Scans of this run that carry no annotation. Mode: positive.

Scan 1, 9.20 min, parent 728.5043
# Mass,Int.
117.093,1.5
157.105,1.0
175.132,0.8
233.175,0.8
337.108,1.3
389.251,1.7
447.297,1.2
505.339,1.4
506.346,0.8
563.379,1.1
621.427,1.2
622.427,0.8
679.464,0.9
728.504,100.0

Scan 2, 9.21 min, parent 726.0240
# Mass,Int.
81.035,29.0
115.078,26.2
117.094,45.6
175.131,35.5
186.124,55.2
233.178,43.2
337.109,100.0
389.258,82.2
447.290,88.2
505.340,71.9
621.427,42.6
622.438,24.9
679.463,37.4
723.620,44.8

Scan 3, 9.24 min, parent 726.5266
# Mass,Int.
115.077,15.8
117.093,34.1
157.103,14.8
175.131,17.7
186.126,23.8
337.108,100.0
338.110,19.5
389.252,32.3
413.268,22.4
505.338,34.3
563.376,28.3
621.425,23.1
622.435,25.0
723.617,20.4

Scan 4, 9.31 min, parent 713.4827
# Mass,Int.
115.075,8.7
157.105,5.5
173.119,4.7
233.177,4.9
313.198,5.3
331.215,5.9
337.109,11.0
387.242,6.4
445.280,7.3
447.296,6.4
563.381,6.6
621.421,5.8
711.430,8.4
713.481,100.0

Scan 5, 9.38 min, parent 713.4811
# Mass,Int.
117.092,4.8
337.107,6.2
338.112,4.0
711.443,6.0
713.480,100.0

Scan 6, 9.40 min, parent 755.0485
# Mass,Int.
117.093,39.4
157.103,39.4
175.134,43.2
186.127,70.9
233.177,79.4
331.215,38.8
389.250,98.8
447.298,100.0
505.342,90.9
563.380,79.1
621.426,83.3
679.468,60.6
680.481,27.6
737.518,45.9

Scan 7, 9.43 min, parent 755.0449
# Mass,Int.
99.082,36.0
117.094,48.4
157.104,39.6
175.132,53.3
186.126,60.9
389.258,66.8
445.280,31.4
447.298,100.0
505.341,96.3
563.375,70.0
564.394,35.4
621.425,36.3
677.455,30.6
679.466,47.9

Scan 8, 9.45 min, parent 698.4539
# Mass,Int.
337.104,7.4
384.327,7.3
401.354,5.7
402.359,5.0
665.608,6.5
675.453,7.4
675.939,5.8
698.457,100.0

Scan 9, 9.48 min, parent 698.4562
# Mass,Int.
384.328,14.1
401.355,5.3
665.609,7.9
675.450,8.4
698.458,100.0

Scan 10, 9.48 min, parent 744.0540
# Mass,Int.
115.077,22.7
117.092,16.8
157.109,9.7
175.134,14.0
387.238,9.5
389.252,17.0
445.281,9.4
447.296,20.0
503.319,8.9
505.338,17.6
563.380,16.9
621.425,15.4
737.512,8.9
742.499,100.0

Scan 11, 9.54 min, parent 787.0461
# Mass,Int.
117.094,2.0
157.105,1.7
175.133,1.7
186.126,3.5
331.220,1.9
337.110,1.3
389.254,1.9
447.318,1.0
505.336,3.2
563.377,1.9
621.422,2.5
679.466,2.0
785.537,4.9
787.048,100.0

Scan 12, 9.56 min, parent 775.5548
# Mass,Int.
99.082,24.3
117.091,87.5
157.124,46.1
175.134,46.1
186.125,53.3
233.174,42.4
389.255,67.9
447.299,100.0
505.339,67.0
563.383,63.0
621.426,71.3
622.430,26.0
679.465,48.2
737.505,34.4

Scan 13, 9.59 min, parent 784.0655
# Mass,Int.
115.076,33.9
117.092,100.0
157.106,27.4
175.133,34.4
186.130,31.2
244.168,32.8
331.211,30.3
389.255,46.1
447.303,63.1
503.312,25.6
505.337,44.3
563.385,56.4
621.424,57.1
737.515,54.0

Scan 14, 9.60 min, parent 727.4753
# Mass,Int.
87.045,5.4
727.476,100.0

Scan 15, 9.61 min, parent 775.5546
# Mass,Int.
115.077,51.0
117.092,75.0
157.104,42.3
175.134,68.2
186.126,40.1
233.177,34.8
331.213,35.0
389.256,97.3
447.296,100.0
505.339,97.6
563.382,90.1
621.420,61.8
679.464,64.4
737.505,39.6

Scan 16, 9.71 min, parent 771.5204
# Mass,Int.
99.081,6.0
115.078,6.9
117.093,7.8
186.125,6.1
371.249,5.4
389.254,8.6
445.285,8.3
447.301,10.2
505.332,14.9
563.380,5.7
621.424,12.5
677.448,6.3
737.511,8.3
771.519,100.0

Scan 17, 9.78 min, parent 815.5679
# Mass,Int.
117.090,1.4
175.134,1.2
186.127,1.1
331.212,1.0
337.107,1.4
389.258,1.8
447.301,1.6
505.344,1.5
563.376,2.3
621.426,1.5
679.469,1.3
737.498,1.1
795.553,1.0
815.565,100.0

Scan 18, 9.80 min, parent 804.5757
# Mass,Int.
115.077,40.9
117.092,88.4
157.105,36.6
175.133,61.1
233.177,45.1
331.211,45.3
389.254,94.6
447.297,85.1
505.339,100.0
563.380,68.4
621.426,81.2
679.464,57.9
737.505,60.0
795.554,46.5

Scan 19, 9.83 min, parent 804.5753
# Mass,Int.
115.077,43.4
117.092,72.5
157.106,33.1
175.134,70.5
186.125,32.3
389.255,68.4
445.281,32.7
447.297,100.0
505.338,77.4
561.369,37.4
563.382,71.7
621.422,70.8
679.466,59.6
737.510,39.1

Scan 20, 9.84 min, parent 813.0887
# Mass,Int.
117.091,48.6
157.106,45.7
175.134,42.8
233.177,55.7
338.107,41.4
389.257,73.3
447.293,73.8
563.383,81.9
621.425,100.0
622.421,43.8
679.453,70.5
737.512,90.0
795.548,78.6
810.027,40.9

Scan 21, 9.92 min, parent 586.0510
# Mass,Int.
337.100,5.7
413.984,5.0
455.996,10.3
475.999,14.7
531.256,5.6
558.021,100.0
559.024,16.0
560.031,5.3
586.054,44.5

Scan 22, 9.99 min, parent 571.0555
# Mass,Int.
155.077,4.3
174.071,4.8
203.109,4.5
232.109,4.4
249.050,7.1
262.133,4.7
505.339,4.4
539.272,4.1
568.719,8.9
569.053,10.2
569.385,7.3
571.056,100.0

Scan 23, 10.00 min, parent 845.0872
# Mass,Int.
117.091,1.4
157.095,1.7
157.126,1.4
175.135,2.4
215.146,1.6
337.115,1.7
389.252,2.5
447.292,3.2
506.377,1.5
563.384,2.3
622.423,1.5
679.469,2.1
843.575,11.5
845.088,100.0

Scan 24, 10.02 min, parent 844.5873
# Mass,Int.
117.091,1.9
157.105,1.5
337.107,1.6
505.350,2.1
563.376,1.4
621.424,1.9
622.433,1.3
679.469,1.8
795.546,2.0
843.084,1.4
844.586,100.0

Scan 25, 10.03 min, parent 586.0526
# Mass,Int.
393.971,9.3
413.986,6.7
455.990,8.3
475.991,14.7
558.020,100.0
559.016,11.7
586.055,47.6

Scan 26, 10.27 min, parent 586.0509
# Mass,Int.
157.103,7.2
174.073,9.5
380.251,15.5
389.255,14.3
393.970,9.5
409.272,9.7
438.788,8.3
447.298,7.1
455.985,7.2
475.993,17.9
505.342,8.3
558.021,100.0
559.022,8.6
586.051,51.8

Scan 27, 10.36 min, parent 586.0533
# Mass,Int.
87.046,8.0
115.078,6.1
117.092,18.5
118.093,3.9
157.123,4.7
175.135,8.7
393.975,5.9
413.977,8.6
455.986,15.1
475.998,13.2
558.021,100.0
559.027,17.7
560.022,3.9
586.050,38.7

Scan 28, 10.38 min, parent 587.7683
# Mass,Int.
87.045,13.0
99.081,7.1
115.077,6.3
117.092,17.7
175.133,14.9
233.175,4.3
290.927,4.2
393.971,4.3
455.987,10.0
475.994,15.1
558.020,100.0
559.023,12.9
585.070,4.2
586.049,43.1

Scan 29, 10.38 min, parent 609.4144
# Mass,Int.
117.092,3.5
174.076,3.2
204.091,2.3
232.115,2.9
233.111,1.6
423.189,2.0
447.297,2.0
467.315,2.2
539.270,1.9
563.383,1.8
609.415,100.0

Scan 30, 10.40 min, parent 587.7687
# Mass,Int.
87.046,11.3
99.082,10.5
108.086,9.2
115.075,9.9
117.091,33.9
157.125,14.5
175.133,15.1
413.981,6.6
421.239,6.5
455.988,4.8
475.996,7.6
558.020,100.0
559.019,13.4
586.052,41.7

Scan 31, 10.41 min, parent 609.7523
# Mass,Int.
155.080,1.7
174.076,1.8
232.111,1.3
313.197,1.4
380.248,2.3
389.250,2.3
438.296,1.6
445.273,1.3
447.289,2.1
505.343,2.3
506.341,1.6
563.377,2.3
607.746,1.3
609.751,100.0

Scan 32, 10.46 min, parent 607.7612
# Mass,Int.
174.073,84.8
175.133,47.1
203.094,100.0
232.114,93.7
365.153,54.4
371.232,42.9
389.253,82.2
409.268,81.7
438.292,45.0
447.300,69.1
496.833,48.7
505.334,48.7
563.387,47.6
605.443,81.2

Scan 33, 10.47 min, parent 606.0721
# Mass,Int.
117.090,89.6
157.102,47.1
203.095,100.0
380.251,56.7
389.253,90.7
409.270,84.1
438.287,72.3
438.793,85.8
447.295,59.9
448.299,47.8
467.304,99.0
467.814,74.4
505.338,61.9
563.379,48.8

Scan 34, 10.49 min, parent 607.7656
# Mass,Int.
117.090,54.8
155.081,50.4
203.094,67.8
204.094,47.4
232.114,100.0
251.058,58.7
290.158,43.9
319.177,53.0
380.243,46.9
389.253,38.7
438.289,47.8
447.297,39.1
505.335,59.1
563.379,39.1

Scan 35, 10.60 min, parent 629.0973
# Mass,Int.
175.136,1.7
203.095,1.9
286.884,3.8
371.241,2.4
389.252,2.4
409.268,2.7
438.289,4.1
447.295,2.6
467.813,1.7
496.335,1.8
505.332,3.4
563.381,2.0
621.431,1.8
629.097,100.0

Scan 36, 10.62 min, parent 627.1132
# Mass,Int.
174.072,2.5
203.092,2.9
389.257,2.6
438.288,3.4
447.297,2.6
479.992,3.6
505.340,3.1
542.014,7.0
560.031,3.4
621.419,3.6
623.037,7.6
624.036,100.0
624.386,4.8
625.041,9.4

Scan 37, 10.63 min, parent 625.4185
# Mass,Int.
393.973,2.5
455.990,2.3
475.996,2.9
477.992,4.7
540.009,11.9
558.020,4.6
622.032,100.0
623.035,25.6

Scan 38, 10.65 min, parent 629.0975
# Mass,Int.
117.091,1.5
203.095,1.4
331.208,1.7
371.244,1.4
389.258,2.7
409.271,2.3
438.287,1.5
447.299,3.6
467.315,1.6
496.331,1.9
505.342,1.6
563.384,1.8
621.428,1.6
629.098,100.0

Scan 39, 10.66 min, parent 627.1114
# Mass,Int.
174.071,3.0
389.253,2.9
409.265,2.9
438.289,3.0
447.295,3.1
467.309,3.2
479.998,2.9
505.340,6.2
542.014,8.6
560.023,3.6
621.422,4.7
623.034,9.1
624.036,100.0
625.037,12.9

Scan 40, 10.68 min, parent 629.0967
# Mass,Int.
155.078,1.9
232.114,1.5
261.134,1.5
286.888,1.3
342.219,1.3
389.248,1.5
409.272,1.6
438.295,1.5
447.298,1.8
467.313,2.2
505.337,2.3
621.423,2.7
626.760,1.7
629.097,100.0

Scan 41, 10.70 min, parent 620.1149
# Mass,Int.
289.944,5.4
331.955,8.7
351.962,7.3
353.957,4.9
393.971,16.8
413.978,13.1
415.974,14.4
455.988,18.1
457.986,4.7
475.996,20.4
477.991,42.5
540.008,100.0
541.010,9.3
558.019,37.8

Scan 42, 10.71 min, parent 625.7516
# Mass,Int.
393.970,3.9
413.978,2.9
415.970,2.7
455.989,3.3
475.997,3.2
477.992,6.1
478.994,2.5
540.008,13.0
541.012,8.9
558.019,4.7
559.020,2.7
622.032,82.8
623.034,100.0
624.037,18.3

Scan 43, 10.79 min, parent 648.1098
# Mass,Int.
337.105,41.6
338.112,4.1
380.255,4.6
438.293,3.9
447.302,3.6
496.834,2.8
648.109,100.0

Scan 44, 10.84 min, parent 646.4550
# Mass,Int.
117.088,25.6
174.073,27.7
232.111,37.1
337.104,100.0
380.250,26.0
409.267,48.2
438.289,39.8
438.787,39.8
447.298,60.8
496.331,38.4
505.340,60.0
525.349,26.4
554.380,28.9
563.380,57.2

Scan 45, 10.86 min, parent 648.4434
# Mass,Int.
175.132,2.4
337.104,13.7
338.114,1.9
380.253,1.9
389.248,2.6
409.270,1.8
438.793,1.9
447.294,3.1
496.326,1.8
505.343,2.1
525.352,2.3
563.375,3.2
621.425,2.7
648.444,100.0

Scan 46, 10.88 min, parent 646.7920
# Mass,Int.
117.091,28.9
313.200,30.7
337.107,100.0
380.247,41.1
389.252,43.5
409.269,51.9
438.286,37.3
447.295,68.0
448.302,34.6
467.312,33.1
496.332,36.8
505.337,67.7
563.380,38.4
621.419,57.3

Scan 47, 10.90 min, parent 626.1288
# Mass,Int.
477.992,2.5
478.992,3.0
540.007,2.7
541.012,9.3
559.022,3.4
622.032,10.2
623.034,100.0
624.036,19.6

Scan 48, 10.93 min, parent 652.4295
# Mass,Int.
155.078,3.2
249.066,5.6
337.106,81.7
338.111,17.4
447.283,3.6
505.340,4.4
621.426,3.6
648.438,9.2
648.778,100.0
649.004,3.4
649.113,87.8
649.448,38.5
649.782,13.2
650.104,4.6

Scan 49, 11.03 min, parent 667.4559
# Mass,Int.
108.088,3.8
233.112,2.7
337.112,3.1
409.269,5.7
496.845,2.8
505.332,4.2
522.155,2.9
525.863,2.7
563.392,3.2
667.456,100.0

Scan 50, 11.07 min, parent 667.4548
# Mass,Int.
337.110,2.3
387.241,2.2
389.252,3.7
409.268,2.1
438.288,3.1
447.291,3.2
467.315,1.9
496.330,2.4
505.334,3.3
563.380,3.6
621.416,2.7
665.443,3.4
665.785,2.2
667.456,100.0

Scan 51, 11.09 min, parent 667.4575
# Mass,Int.
117.090,3.3
313.197,2.9
389.250,3.2
409.269,2.9
438.291,5.1
438.792,2.3
447.296,5.9
467.312,6.3
505.337,3.2
525.353,3.1
563.381,2.8
621.421,3.2
665.452,2.6
667.457,100.0

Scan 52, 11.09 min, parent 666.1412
# Mass,Int.
117.092,54.2
175.133,71.1
380.250,47.8
389.255,65.4
409.270,59.9
438.285,62.2
447.294,79.5
467.310,61.5
496.334,82.7
505.336,51.6
525.348,52.6
554.382,45.8
563.376,76.0
621.424,100.0

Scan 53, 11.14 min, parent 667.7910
# Mass,Int.
380.246,2.5
389.249,1.8
409.272,3.8
438.287,3.2
447.297,3.5
467.308,3.4
496.329,2.2
505.334,3.2
563.381,1.8
621.421,2.7
665.448,2.1
665.780,1.9
666.122,1.7
667.791,100.0

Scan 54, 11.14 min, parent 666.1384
# Mass,Int.
117.090,66.5
380.250,54.7
389.254,47.4
409.268,60.8
409.768,37.8
438.292,68.2
447.293,100.0
467.312,63.3
496.331,80.3
496.841,43.1
505.338,59.6
525.349,34.7
563.379,53.1
621.421,58.2

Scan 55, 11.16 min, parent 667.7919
# Mass,Int.
186.123,1.6
380.250,2.4
389.253,2.7
409.271,2.8
438.288,3.7
447.299,4.5
467.312,2.8
467.810,1.7
496.333,1.8
505.338,3.2
525.355,2.7
563.373,2.9
621.426,3.1
667.790,100.0

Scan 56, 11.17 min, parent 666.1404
# Mass,Int.
117.091,53.1
157.105,42.5
175.133,37.5
380.247,56.2
389.253,41.6
409.270,65.6
438.286,60.5
447.297,100.0
467.306,52.3
496.331,44.9
505.338,55.5
525.348,35.4
563.378,54.5
621.419,51.8

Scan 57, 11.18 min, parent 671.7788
# Mass,Int.
249.059,3.4
286.885,3.3
288.879,2.2
505.342,2.2
621.428,3.8
667.456,2.7
667.788,13.2
668.124,100.0
668.460,65.5
668.791,32.9
669.128,13.5
669.342,2.9
669.456,7.2
669.940,3.6

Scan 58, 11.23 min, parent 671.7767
# Mass,Int.
117.093,3.1
232.110,2.1
286.879,3.8
365.143,2.3
563.387,2.1
621.420,2.4
667.790,14.3
668.125,100.0
668.461,79.9
668.794,40.3
668.864,2.8
669.127,13.3
669.449,7.3
669.928,4.1

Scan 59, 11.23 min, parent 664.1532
# Mass,Int.
117.091,70.9
331.209,54.8
351.228,58.7
380.247,90.1
389.256,96.6
409.270,84.9
409.772,54.7
438.290,82.9
447.296,100.0
467.308,93.7
496.332,95.4
505.335,86.9
563.380,72.5
621.424,71.8

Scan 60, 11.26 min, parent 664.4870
# Mass,Int.
117.092,37.0
351.227,38.9
380.244,53.3
389.250,49.4
409.272,49.4
438.287,74.3
438.795,41.8
447.293,100.0
467.309,37.5
496.331,50.0
496.829,34.5
505.339,60.8
563.377,78.4
621.419,65.5

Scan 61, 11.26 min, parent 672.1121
# Mass,Int.
155.079,7.1
209.031,5.3
268.877,5.3
286.885,12.6
505.348,5.3
621.419,6.1
668.124,15.9
668.462,100.0
668.795,47.6
669.127,13.0
669.452,11.6
669.968,8.9
670.435,10.3
672.115,5.1

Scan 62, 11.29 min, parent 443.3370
# Mass,Int.
199.072,6.5
299.163,6.5
352.679,40.9
353.182,14.0
353.678,20.0
354.174,8.5
354.678,6.9
399.235,8.3
403.206,4.9
441.360,5.2
443.336,100.0

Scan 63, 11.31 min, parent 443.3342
# Mass,Int.
199.076,7.4
352.680,16.3
353.181,12.0
353.681,10.8
354.185,10.3
399.247,4.7
441.332,4.9
443.337,100.0

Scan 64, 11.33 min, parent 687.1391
# Mass,Int.
337.108,4.2
380.248,3.8
438.289,3.7
438.788,3.4
447.292,3.9
467.808,4.9
505.334,5.1
525.348,3.8
563.377,5.0
621.416,5.3
679.458,4.4
684.796,5.8
685.457,4.2
687.139,100.0

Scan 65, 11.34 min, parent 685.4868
# Mass,Int.
115.077,53.2
117.091,54.0
157.123,43.4
389.248,48.9
409.265,74.3
438.286,100.0
447.290,78.0
467.310,47.7
496.837,42.2
525.345,66.2
563.386,64.1
583.398,46.4
621.422,75.5
679.454,65.0

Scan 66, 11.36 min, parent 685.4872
# Mass,Int.
175.133,47.2
389.253,50.8
409.267,100.0
409.770,52.0
438.292,66.9
447.294,67.8
467.313,62.0
467.810,62.0
505.334,64.2
525.351,86.1
554.368,50.8
563.369,67.5
621.422,53.6
679.462,72.5

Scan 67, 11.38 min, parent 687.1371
# Mass,Int.
117.091,3.2
389.255,3.1
409.268,4.6
438.288,5.8
447.296,6.7
467.311,3.3
496.326,3.2
505.335,3.4
525.354,2.6
563.376,2.8
621.418,3.1
679.453,3.6
685.135,2.8
687.138,100.0

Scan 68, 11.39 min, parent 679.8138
# Mass,Int.
337.105,53.2
365.137,100.0
366.140,16.8
380.248,22.2
389.252,17.5
409.271,17.9
438.291,24.9
447.293,18.6
467.307,21.4
496.326,15.3
505.334,15.6
563.383,14.3
676.783,13.7
677.459,16.1

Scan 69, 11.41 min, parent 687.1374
# Mass,Int.
117.091,2.1
380.248,3.3
389.255,3.1
409.269,4.2
438.288,3.1
447.298,2.8
467.310,3.0
467.812,2.1
496.329,2.1
505.335,3.9
563.378,2.4
621.421,2.2
679.465,4.4
687.138,100.0

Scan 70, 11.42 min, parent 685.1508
# Mass,Int.
331.213,40.0
380.248,54.9
389.254,45.4
409.270,79.6
438.291,67.3
447.295,70.3
467.311,81.6
496.330,49.6
505.336,52.8
525.354,31.6
525.853,34.3
563.372,47.3
621.423,55.8
679.462,100.0

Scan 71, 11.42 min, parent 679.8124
# Mass,Int.
337.107,69.3
365.136,100.0
366.137,27.3
380.249,17.7
389.255,22.4
409.269,23.1
438.292,33.3
438.787,16.6
447.293,30.5
467.314,24.1
467.811,17.3
496.330,22.8
496.827,18.6
525.351,17.3

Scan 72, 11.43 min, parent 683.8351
# Mass,Int.
175.132,56.1
380.241,38.5
389.253,70.2
409.265,98.1
438.289,86.1
447.293,100.0
467.312,64.4
467.810,60.2
496.336,56.4
496.832,44.9
505.343,60.7
563.382,62.5
621.414,43.9
679.456,53.3

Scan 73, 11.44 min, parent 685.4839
# Mass,Int.
380.249,71.3
409.270,100.0
409.772,43.9
438.290,71.0
447.294,82.8
467.310,80.1
467.816,43.5
496.330,63.3
505.339,70.3
525.359,51.4
563.374,68.5
621.424,61.9
622.427,41.6
679.468,73.3

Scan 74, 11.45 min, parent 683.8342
# Mass,Int.
175.131,62.7
389.254,56.0
409.272,52.6
409.771,55.6
438.288,95.0
438.787,56.9
447.293,100.0
467.309,72.5
496.331,66.4
505.337,90.2
525.350,50.8
563.381,70.8
621.424,94.0
679.464,91.4

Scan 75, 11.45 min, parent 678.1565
# Mass,Int.
117.092,13.8
337.105,67.0
365.139,100.0
366.143,20.7
380.245,13.9
409.265,23.7
438.288,23.0
438.793,18.9
447.294,21.0
467.304,16.8
467.814,14.3
496.329,19.6
496.828,13.0
505.334,15.3

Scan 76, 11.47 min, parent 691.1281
# Mass,Int.
563.383,3.4
621.414,4.6
679.461,2.8
686.805,2.1
687.135,13.4
687.471,100.0
687.807,89.0
688.141,41.3
688.476,11.3
688.815,4.7

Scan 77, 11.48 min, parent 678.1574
# Mass,Int.
117.092,17.0
337.106,54.1
365.138,100.0
380.248,21.3
409.270,20.1
438.287,15.0
438.789,15.0
447.294,23.0
467.317,16.6
467.811,17.2
496.328,16.3
496.830,12.2
505.337,16.2
525.352,18.2

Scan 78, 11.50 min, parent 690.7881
# Mass,Int.
686.800,10.2
687.138,100.0
687.472,92.2
687.716,2.6
687.808,62.8
688.141,25.0
688.478,8.1
688.815,3.2

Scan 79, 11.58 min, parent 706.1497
# Mass,Int.
365.139,100.0
366.138,18.7
380.247,10.5
408.260,7.5
409.278,7.6
496.831,6.5
704.483,6.8
706.147,97.0

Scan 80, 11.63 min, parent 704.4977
# Mass,Int.
157.122,11.5
244.171,12.5
365.137,100.0
366.139,16.7
380.241,15.8
409.260,16.3
438.289,16.2
467.310,11.0
467.803,18.9
496.317,10.8
496.833,10.8
563.379,14.5
679.462,15.5

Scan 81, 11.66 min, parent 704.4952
# Mass,Int.
175.135,15.0
365.135,100.0
380.249,20.8
389.253,13.9
409.267,16.5
438.291,26.4
438.794,20.7
447.292,21.1
467.313,20.8
496.830,13.8
525.350,14.8
554.379,12.6
583.394,12.8
621.422,16.9

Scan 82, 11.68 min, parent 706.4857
# Mass,Int.
117.090,3.1
365.136,13.6
366.142,3.3
380.245,2.5
389.251,2.9
438.290,6.4
447.293,3.2
467.310,5.5
496.329,3.7
505.335,2.9
525.346,3.3
621.417,3.7
679.466,2.9
706.484,100.0

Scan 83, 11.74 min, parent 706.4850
# Mass,Int.
175.133,2.4
186.122,2.4
365.137,10.6
380.245,2.8
409.269,4.6
438.287,4.2
447.296,3.0
467.313,5.4
496.330,3.3
505.337,2.3
525.350,2.6
621.422,3.5
679.464,3.1
706.484,100.0

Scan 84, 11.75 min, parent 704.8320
# Mass,Int.
365.136,100.0
380.249,43.2
389.252,58.2
409.268,72.2
438.290,74.3
447.291,53.3
467.313,57.7
496.331,59.3
505.339,45.4
525.850,44.3
554.380,36.3
563.376,42.0
621.423,58.4
679.460,46.8

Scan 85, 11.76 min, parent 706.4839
# Mass,Int.
365.137,6.9
380.247,3.7
389.250,2.8
409.267,3.5
438.289,3.3
447.291,2.8
467.312,3.2
467.812,2.7
496.330,2.5
496.828,2.4
505.334,3.1
563.379,2.8
679.459,2.3
706.484,100.0

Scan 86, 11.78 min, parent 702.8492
# Mass,Int.
351.221,59.5
365.138,75.1
380.246,76.7
389.251,72.2
409.268,100.0
438.290,83.4
438.794,58.0
447.294,82.0
467.306,91.3
467.809,58.6
496.332,91.6
505.333,77.8
621.420,62.1
679.464,71.8

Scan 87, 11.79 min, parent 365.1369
# Mass,Int.
243.096,4.5
365.135,100.0

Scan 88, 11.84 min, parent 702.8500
# Mass,Int.
365.140,54.9
380.245,81.6
389.250,54.3
409.266,97.6
438.290,100.0
438.791,54.5
447.294,65.0
467.306,75.9
467.811,70.4
496.330,87.2
496.833,57.9
505.338,58.6
525.351,50.6
679.462,66.2

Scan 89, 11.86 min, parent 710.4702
# Mass,Int.
365.137,20.1
366.139,6.9
563.380,2.2
706.154,2.7
706.482,19.0
706.818,100.0
707.153,65.5
707.488,38.6
707.817,8.6
708.161,2.3

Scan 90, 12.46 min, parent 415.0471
# Mass,Int.
105.034,31.5
149.059,100.0
150.063,12.3
150.985,8.2
168.995,2.7
177.000,4.4
195.009,8.2
212.983,13.9
230.993,6.0
238.997,17.6
265.016,7.1
283.025,24.9
284.026,3.1
415.043,2.7

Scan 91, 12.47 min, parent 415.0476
# Mass,Int.
105.034,45.0
149.059,100.0
150.063,11.2
150.984,12.4
168.992,6.5
176.999,3.9
194.976,3.9
195.010,11.3
212.984,14.8
230.995,5.0
238.999,17.8
257.011,4.8
265.017,4.5
283.025,28.6

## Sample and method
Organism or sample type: Homo sapiens
Instrument: maXis
Preparation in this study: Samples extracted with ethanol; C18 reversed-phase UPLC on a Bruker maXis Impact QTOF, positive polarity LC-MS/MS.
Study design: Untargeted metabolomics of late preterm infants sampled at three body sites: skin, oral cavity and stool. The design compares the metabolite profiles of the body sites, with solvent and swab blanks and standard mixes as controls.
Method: C18 RP-UPLC maXis Impact positive mode
Material: skin swab
Clinical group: healthy late preterm infant
Repository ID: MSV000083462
